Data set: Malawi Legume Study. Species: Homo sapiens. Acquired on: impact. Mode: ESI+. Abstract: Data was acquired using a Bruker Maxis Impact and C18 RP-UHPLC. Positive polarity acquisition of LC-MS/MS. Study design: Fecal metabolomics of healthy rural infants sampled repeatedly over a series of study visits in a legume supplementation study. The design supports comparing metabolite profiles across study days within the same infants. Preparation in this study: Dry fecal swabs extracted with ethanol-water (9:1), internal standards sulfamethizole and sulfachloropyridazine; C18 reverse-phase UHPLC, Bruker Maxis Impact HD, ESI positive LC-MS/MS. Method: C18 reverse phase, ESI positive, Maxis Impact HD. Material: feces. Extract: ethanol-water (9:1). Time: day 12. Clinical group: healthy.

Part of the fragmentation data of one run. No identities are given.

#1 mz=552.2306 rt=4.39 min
strong (>30%): 529.2132 413.2370 511.2047 530.2149
medium (5-30%): 431.2504 395.2293 493.1834 414.2444 161.1373 531.2037

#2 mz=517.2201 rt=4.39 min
strong (>30%): 142.9380 517.2225
medium (5-30%): 357.2755 164.0738 133.0788 160.9588 363.0456 121.0676 476.8583 89.0612

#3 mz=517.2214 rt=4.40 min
strong (>30%): 142.9394 517.2200
medium (5-30%): 160.9474 162.1120 357.2796 339.1882 510.1199 417.3544 439.9759 371.1953

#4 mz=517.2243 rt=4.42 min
strong (>30%): 142.9393 517.2192
medium (5-30%): 144.9353 357.2824 514.6606 292.9210 483.9366 241.1993 375.2343 438.2653

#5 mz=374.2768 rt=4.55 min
strong (>30%): 355.2638 356.2675
medium (5-30%): 374.2788 239.1793 245.1532 159.1172 273.1848 185.1334 213.1638 254.2040

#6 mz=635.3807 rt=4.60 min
strong (>30%): 459.3474
medium (5-30%): 285.8635 299.1480 411.9996 417.0159 217.0293 438.0695 199.0256 390.9317 376.8979

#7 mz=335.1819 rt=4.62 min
strong (>30%): 232.9946 117.9967 269.9799 95.0850 241.9540 295.1338 99.0451 135.1096 175.1478 289.1839

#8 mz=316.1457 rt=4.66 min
strong (>30%): 180.1044 149.0597
medium (5-30%): 258.0638 214.0743 303.1760 182.1094 149.0401 241.0595 150.0632 181.1147

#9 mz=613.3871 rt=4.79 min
strong (>30%): 383.3329 384.3344
medium (5-30%): 401.3394 413.2315 419.3527 141.0159 511.2043 366.3248 121.0996 381.2882

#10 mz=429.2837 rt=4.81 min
strong (>30%): 429.2843
medium (5-30%): 367.3091 115.9991 331.2205 413.2993 136.9241 301.9566 351.1938 303.1672 390.2491

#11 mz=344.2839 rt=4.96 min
strong (>30%): 344.2805
medium (5-30%): 190.1093 201.1801 308.9085 227.2030 285.1244 285.2009 303.0768 241.1517 295.1361

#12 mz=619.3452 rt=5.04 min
strong (>30%): 321.1680 540.0052 393.9741 477.9936 245.9366 243.9396 331.9553
medium (5-30%): 475.9879 333.9483 261.1458

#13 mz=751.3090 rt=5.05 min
strong (>30%): 437.1952
medium (5-30%): 438.1983 439.2057 335.2188 713.4609 320.0612 227.1110 187.0338 197.0162 413.3457

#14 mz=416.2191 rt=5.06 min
strong (>30%): 119.0855
medium (5-30%): 402.1363 416.2171 120.0854 376.4210 129.0538 341.1202 256.0552 357.9109 127.0214

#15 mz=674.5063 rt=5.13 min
strong (>30%): 658.4877 633.8762 117.0892 282.9904 336.2080 378.0927 131.0700 402.8419 671.0287 672.0159

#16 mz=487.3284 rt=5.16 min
strong (>30%): 162.1178 388.8673 321.2289 276.9922
medium (5-30%): 395.1800 362.0165 170.9844 215.0887 449.2452 140.1089

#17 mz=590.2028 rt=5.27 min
strong (>30%): 421.1590 590.1979 403.1475 142.1596
medium (5-30%): 404.1512 423.1609 181.9599 343.1623 346.0792 275.0021

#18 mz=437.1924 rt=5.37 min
strong (>30%): 437.1933
medium (5-30%): 360.6757 164.9350 228.0262 177.1613 214.9972 299.2509 417.1711 314.8608 162.1831

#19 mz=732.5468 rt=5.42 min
strong (>30%): 732.5505 640.5428 730.0526 371.1911 185.0803 233.1703 354.2289 566.9680
medium (5-30%): 340.7981 535.9501

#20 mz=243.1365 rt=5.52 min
strong (>30%): 243.1379
medium (5-30%): 226.0246 208.1220 220.1118 210.1137 98.9862 228.9124 176.9298
weak (<5%): 241.1059

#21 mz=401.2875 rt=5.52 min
strong (>30%): 401.2890
medium (5-30%): 399.3235 263.9350 340.9594 355.1151 337.0381 399.0731 203.0427 118.0793 149.0535

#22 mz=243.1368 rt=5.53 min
strong (>30%): 243.1362
medium (5-30%): 178.9754 234.8870 85.0955 121.0276 93.0676 136.0803 162.1039 220.0033 144.1018

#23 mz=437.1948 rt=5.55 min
strong (>30%): 437.1981
medium (5-30%): 299.2598 294.2849 81.0695 317.9252 213.0676 407.0247 133.0849 158.9237 309.1912

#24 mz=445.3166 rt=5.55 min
strong (>30%): 445.3138
medium (5-30%): 340.1092 143.0548 325.1482 441.7093 126.0922 198.9688 279.2285 443.1829 85.0282

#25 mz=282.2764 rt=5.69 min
strong (>30%): 282.2796
medium (5-30%): 81.0702 95.0869 264.2653 239.1041 187.9960 252.2668 265.2747 127.0323 264.2391

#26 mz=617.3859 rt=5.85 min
strong (>30%): 617.3926 540.0043 558.0151 287.9496 413.9707
medium (5-30%): 289.9448 212.9146 349.9711 274.9320 245.9393

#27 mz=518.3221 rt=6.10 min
strong (>30%): 518.3270 459.2475 184.0728
medium (5-30%): 516.3198 515.3112 86.0950 146.9804 337.2120 127.1498 343.0827

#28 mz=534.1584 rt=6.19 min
strong (>30%): 532.1594 514.1490 531.1640 513.1539
medium (5-30%): 515.1503 348.0304 534.1586 350.0341 458.0873 349.0334

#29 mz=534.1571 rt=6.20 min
strong (>30%): 532.1595 514.1484 531.1647 513.1542
medium (5-30%): 348.0300 515.1495 349.0340 350.0313 534.1589 458.0833

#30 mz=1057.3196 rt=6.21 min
strong (>30%): 530.1609 528.1644 512.1515 510.1547 529.1671
medium (5-30%): 531.1637 532.1586 511.1529 514.1481 348.0339

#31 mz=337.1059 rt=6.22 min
strong (>30%): 337.1056
medium (5-30%): 316.0917 335.2844 179.0841 237.0689 333.2202 182.0532 232.9352 215.0591 318.9737

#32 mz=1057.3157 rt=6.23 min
strong (>30%): 528.1640 530.1609 512.1524
medium (5-30%): 510.1542 529.1655 531.1630 532.1555 513.1579 511.1579 514.1533

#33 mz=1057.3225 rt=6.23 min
strong (>30%): 528.1654 530.1617 512.1500 510.1519 529.1669
medium (5-30%): 532.1628 531.1645 513.1586 511.1580 456.0909

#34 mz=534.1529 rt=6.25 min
strong (>30%): 532.1603 514.1490 531.1647 513.1555
medium (5-30%): 515.1519 348.0302 534.1577 349.0338 350.0324 458.0860

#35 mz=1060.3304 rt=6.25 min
strong (>30%): 530.1619 528.1626 512.1514 532.1606
medium (5-30%): 531.1628 529.1688 510.1521 514.1492 511.1507 513.1526

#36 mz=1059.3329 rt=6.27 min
strong (>30%): 530.1613 528.1631 512.1517 532.1591 510.1530 529.1655
medium (5-30%): 531.1616 514.1507 513.1517 511.1568

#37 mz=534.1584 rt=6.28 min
strong (>30%): 532.1593 514.1487 531.1648 513.1542
medium (5-30%): 515.1520 348.0301 349.0338 534.1583 350.0319 458.0867

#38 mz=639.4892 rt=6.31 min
strong (>30%): 339.2216 357.2316 639.4873
medium (5-30%): 375.2440 358.2378 340.2260 321.2138 376.2460
weak (<5%): 322.2179 341.2287

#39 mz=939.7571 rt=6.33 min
strong (>30%): 639.4893 357.2332 339.2225 640.4930
medium (5-30%): 375.2438 345.2389 641.4971 321.2120 358.2362 340.2248

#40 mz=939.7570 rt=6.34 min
strong (>30%): 639.4878 357.2321 339.2233 640.4934
medium (5-30%): 375.2411 358.2341 641.4945 321.2121 345.2385 340.2252

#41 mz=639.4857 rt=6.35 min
strong (>30%): 357.2320 639.4918 339.2217 375.2444 358.2373
medium (5-30%): 340.2250 321.2061 376.2448 337.1134 357.1613

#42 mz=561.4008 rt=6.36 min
strong (>30%): 561.3994
medium (5-30%): 537.2776 523.3133 346.0262
weak (<5%): 361.1224 216.9874 247.1230 559.5749 275.2066 339.2355

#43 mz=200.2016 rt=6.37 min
strong (>30%): 200.2030
medium (5-30%): 138.9448 84.0775 146.9446 134.0968 113.0944 149.0093 98.1214 102.0931 182.1738

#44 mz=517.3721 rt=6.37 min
strong (>30%): 517.3717
medium (5-30%): 104.1078 184.0742 124.9998 459.2463 185.0716
weak (<5%): 265.2610 83.0182 500.4589 154.9444

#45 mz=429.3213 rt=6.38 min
strong (>30%): 429.3185
medium (5-30%): 427.3652 426.2434
weak (<5%): 317.1867 358.2346 327.0699 357.2455 242.2815 247.1340 372.0997

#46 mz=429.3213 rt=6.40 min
strong (>30%): 429.3202
medium (5-30%): 427.3676 265.1766 183.2160 85.0340 154.9412 426.3470 263.1884 366.1600 250.0300

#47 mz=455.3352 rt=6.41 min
strong (>30%): 115.0365 192.9924 313.2753 117.0022 453.2893 320.8940 328.9201 404.1660 416.1960 288.9252

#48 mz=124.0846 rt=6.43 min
strong (>30%): 124.0877
medium (5-30%): 106.0138

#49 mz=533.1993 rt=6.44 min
strong (>30%): 530.1614 512.1508 531.1649 514.1489 513.1537 348.0301
medium (5-30%): 456.0876 350.0395 515.1515 349.0340

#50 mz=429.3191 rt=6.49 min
strong (>30%): 429.3226
medium (5-30%): 85.0374 427.3461 371.1110 329.1157 385.9486 227.1792 407.1661 426.3603 109.0990

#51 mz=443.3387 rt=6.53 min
strong (>30%): 443.3350
medium (5-30%): 165.0885 155.0443 364.1153 434.7669 140.9975 439.5334 369.2014 136.0111 269.0823

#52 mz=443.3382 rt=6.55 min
strong (>30%): 443.3399
medium (5-30%): 142.9399 372.0303 272.9650 441.4030 339.2289 418.0482 85.0304 252.2367 293.1543

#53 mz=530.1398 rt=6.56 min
strong (>30%): 528.1644 510.1535 512.1509 346.0328
medium (5-30%): 348.0335 511.1563 513.1540 514.1495 276.0950 454.0908

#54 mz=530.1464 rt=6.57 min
strong (>30%): 528.1644 510.1541 512.1512
medium (5-30%): 346.0326 511.1566 348.0326 514.1495 513.1550 327.0824 456.0877

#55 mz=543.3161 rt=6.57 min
strong (>30%): 543.3165
medium (5-30%): 475.3221 341.2730 497.3145 198.9708 233.1084 128.1465 99.0465 502.1476 314.2695

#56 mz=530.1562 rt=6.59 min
strong (>30%): 528.1646 530.1622 510.1541 512.1514
medium (5-30%): 346.0327 348.0327 511.1576 513.1546 514.1495 327.0822

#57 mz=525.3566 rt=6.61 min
strong (>30%): 510.1537 346.0330
medium (5-30%): 512.1509 511.1577 454.0907 348.0401 327.0822 276.0951 383.0177 347.0366

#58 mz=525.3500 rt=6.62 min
strong (>30%): 510.1542 346.0320
medium (5-30%): 512.1520 511.1567 454.0912 348.0429 327.0830 383.0173 276.0951 347.0377

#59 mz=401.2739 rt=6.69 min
strong (>30%): 399.3070
medium (5-30%): 399.1583 228.0879 388.0117 340.7814 346.9934 359.1489 379.2631 399.2260
weak (<5%): 370.0417

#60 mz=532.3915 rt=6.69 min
strong (>30%): 530.1614 512.1512 514.1512 532.3921
medium (5-30%): 348.0313 513.1534 511.1591 529.1685 385.0145 350.0441

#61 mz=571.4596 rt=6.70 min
strong (>30%): 371.2256 313.2719 89.0613 569.2543 351.1163
medium (5-30%): 124.9403 250.2025 489.1725 495.2313 212.9446

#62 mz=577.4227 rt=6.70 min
strong (>30%): 575.4155
medium (5-30%): 577.4183
weak (<5%): 377.1893 392.7222 394.2135 291.0420 396.9760 547.5981 470.2119 337.0952

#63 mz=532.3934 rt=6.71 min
strong (>30%): 530.1622 512.1499 532.3932 348.0326
medium (5-30%): 513.1495 456.0902 514.1450 511.1561 529.1671 276.0934

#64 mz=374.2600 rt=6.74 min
strong (>30%): 374.2602 337.2085
medium (5-30%): 263.2387 319.1996 149.0122 338.2165 245.2257 95.0869 355.2133 247.2373

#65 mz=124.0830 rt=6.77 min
strong (>30%): 84.0464 115.9606

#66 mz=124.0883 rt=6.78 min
strong (>30%): 124.0891
medium (5-30%): 83.0596

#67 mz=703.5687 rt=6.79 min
strong (>30%): 184.0750
medium (5-30%): 185.0804 563.5128 687.3967 566.5730 288.9238 359.1096 420.9392 285.1020 318.1881

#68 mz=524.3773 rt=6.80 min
strong (>30%): 184.0746
medium (5-30%): 510.1553 341.3050 185.0776 346.0329 155.0080 348.0485 106.0503 522.3724 120.9840

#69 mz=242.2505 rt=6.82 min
strong (>30%): 242.2468
medium (5-30%): 179.1483 195.1323 171.9735 97.9885 177.1111 197.9246 85.1032

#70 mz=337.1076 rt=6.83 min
strong (>30%): 337.1074
medium (5-30%): 299.1433 335.1993 155.0005 278.0277
weak (<5%): 156.9411 289.0501 335.2720 306.2279

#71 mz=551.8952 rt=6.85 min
strong (>30%): 175.1366 117.0908 78.0066 262.9359 468.2144 215.1575 245.1799 530.9912 550.3936 413.2987

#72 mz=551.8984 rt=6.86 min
strong (>30%): 184.0773 175.1329 518.3374 382.2969 489.2276 249.1062 471.1650 515.1055 207.9975 505.2417

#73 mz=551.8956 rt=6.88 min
strong (>30%): 257.1385 241.9022 273.1626 280.2575 281.1740 544.1234 81.0314 468.0401 371.1666 466.9001

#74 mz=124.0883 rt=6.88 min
strong (>30%): 124.0875
medium (5-30%): 99.9588
weak (<5%): 106.0017 83.0463

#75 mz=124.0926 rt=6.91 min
strong (>30%): 116.9739 83.0591

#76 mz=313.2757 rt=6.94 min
strong (>30%): 313.2778
medium (5-30%): 149.0605 85.1015 311.2430 168.1156 186.9899 298.1095 150.0666 169.0830 239.2344

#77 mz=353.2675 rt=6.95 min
strong (>30%): 353.2678
medium (5-30%): 338.3499 184.0755 80.9489 231.1432 331.3040 77.0016 127.0944 264.2774 97.0646

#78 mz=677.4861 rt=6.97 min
strong (>30%): 677.4818 537.4906
medium (5-30%): 536.5433 538.5322 207.0025 266.2830 184.0755 366.1610 539.5358 538.4943

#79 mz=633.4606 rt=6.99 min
strong (>30%): 633.4564
medium (5-30%): 211.0883 282.1735 345.1892 305.0519 508.2318 292.1130 590.0777 593.2835
weak (<5%): 380.2651

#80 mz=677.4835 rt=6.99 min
strong (>30%): 677.4832
medium (5-30%): 538.5261 539.5366 184.0774 536.5422 537.4938 317.0656 675.3760 397.0145 396.4271

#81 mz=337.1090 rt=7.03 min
strong (>30%): 337.1075
medium (5-30%): 335.1874 97.0660
weak (<5%): 265.1045 280.1588 291.2357 242.8731 290.8842 289.0838 321.3186

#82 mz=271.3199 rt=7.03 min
strong (>30%): 271.3220
medium (5-30%): 157.0133 171.1171 85.0935 184.0867 97.1011 254.2511 156.0577 133.9930 255.2533

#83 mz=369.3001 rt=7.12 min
strong (>30%): 369.2987
medium (5-30%): 253.0933 367.2048 367.2659 191.1112 303.9607
weak (<5%): 97.0651 175.1533 184.0710 267.0995

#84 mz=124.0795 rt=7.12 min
strong (>30%): 99.9486

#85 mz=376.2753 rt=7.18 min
strong (>30%): 376.2733 339.2199
medium (5-30%): 112.0304 135.1183 265.2544 121.0980 131.0001 127.0769 121.0318 361.2262

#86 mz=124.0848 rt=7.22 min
strong (>30%): 124.0880
weak (<5%): 102.9600

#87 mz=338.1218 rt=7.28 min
strong (>30%): 338.1173
medium (5-30%): 181.0318 85.1013 184.0764 213.0240 296.1267 336.3312 282.2826 95.0500 286.0227

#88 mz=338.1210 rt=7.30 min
strong (>30%): 123.0422 190.9984 235.0511 221.7530 218.9249 235.2353 280.1416 141.0919 164.9265 301.1758

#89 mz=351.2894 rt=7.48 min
strong (>30%): 351.2889
medium (5-30%): 331.3060 123.1177 249.1149 184.0589 268.0601 83.0887 197.8956 336.0721
weak (<5%): 331.2209

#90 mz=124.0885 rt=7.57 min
strong (>30%): 124.0877
weak (<5%): 83.0611 83.0885 84.0441

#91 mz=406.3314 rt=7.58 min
strong (>30%): 406.3288 360.3267
medium (5-30%): 339.2154 357.2382 184.0730 87.9785 128.9534 340.2337 342.9934 270.8100

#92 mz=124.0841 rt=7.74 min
strong (>30%): 124.0872
weak (<5%): 107.0530 116.9716

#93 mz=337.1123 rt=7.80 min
strong (>30%): 327.1496 158.9965 205.1221 177.0093 214.0992 335.2948 192.0609 251.0941 335.3589 241.1970

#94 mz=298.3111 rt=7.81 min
strong (>30%): 298.3135
medium (5-30%): 291.1411 144.0896 235.1340 107.0720 163.1175 237.2168 117.0889 123.0469 211.1354

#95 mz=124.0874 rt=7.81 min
strong (>30%): 124.0868
weak (<5%): 83.0630

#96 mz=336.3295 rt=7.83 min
strong (>30%): 294.1138 242.8512 247.1847 195.1178 131.1089 169.0317 121.1007 260.8582 290.2178 245.8531

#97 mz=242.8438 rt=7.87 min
strong (>30%): 241.1439 110.0620 172.9976 185.8879 174.1119 111.1198 214.1075 171.1012

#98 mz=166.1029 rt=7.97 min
strong (>30%): 124.0870 120.0804
medium (5-30%): 85.0443 83.0618 148.0820 125.0840 103.0539 107.0611 80.9498 121.0361

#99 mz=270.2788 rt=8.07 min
strong (>30%): 270.2818
medium (5-30%): 228.0943 235.2113 213.1138 230.1415 95.0852 156.0060 173.1386
weak (<5%): 101.0664 184.8898

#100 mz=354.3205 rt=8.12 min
strong (>30%): 331.3032
medium (5-30%): 354.3242 349.3081 313.2913 85.1027 332.3054 95.0238 162.0423 75.0254 121.0653
